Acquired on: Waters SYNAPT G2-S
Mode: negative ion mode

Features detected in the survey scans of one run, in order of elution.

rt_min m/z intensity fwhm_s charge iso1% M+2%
6.37 593.251 1.8e3 24 - - -
6.37 155.107 1.7e3 17 - - -
6.37 525.224 1.6e3 37 - - -
6.37 500.233 1.5e3 17 - - -
6.37 503.241 1.5e3 44 - - -
6.43 481.237 3.8e5 22 1 24 -
6.43 437.175 1.5e5 24 - - -
6.43 464.294 2.8e4 20 - - -
6.43 549.222 2.4e4 22 1 29 -
6.43 341.120 1.9e4 17 1 18 -
6.43 411.196 1.7e4 20 1 16 17
6.43 113.024 1.3e4 32 1 7 -
6.43 165.092 8.8e3 22 - - -
6.43 257.137 6.7e3 17 - - -
6.43 409.106 5.8e3 17 - - -
6.43 397.107 4.3e3 29 - - -
6.43 169.123 4.3e3 17 - - -
6.43 524.244 4.0e3 25 - - -
6.43 685.222 3.9e3 12 - - -
6.43 415.228 3.2e3 49 - - -
6.43 390.153 3.1e3 17 - - -
6.43 273.168 2.8e3 29 - - -
6.43 413.175 2.7e3 34 - - -
6.43 255.157 1.8e3 25 - - -
6.43 319.136 1.6e3 49 - - -
6.51 343.136 3.8e4 17 1 16 -
6.51 497.231 1.9e4 29 - - -
6.51 389.176 1.6e4 13 1 21 -
6.51 411.122 1.0e4 22 1 17 -
6.51 555.234 8.6e3 12 - - -
6.51 474.169 4.8e3 24 - - -
6.51 247.093 3.9e3 20 - - -
6.51 162.022 3.5e3 37 - - -
6.51 439.155 2.7e3 22 - - -
6.51 627.327 1.7e3 25 - - -
6.51 403.191 1.6e3 32 - - -
6.57 479.221 5.8e5 17 - - -
6.57 527.204 4.0e4 17 - - -
6.57 329.157 3.4e4 20 - - -
6.57 547.206 3.4e4 25 - - -
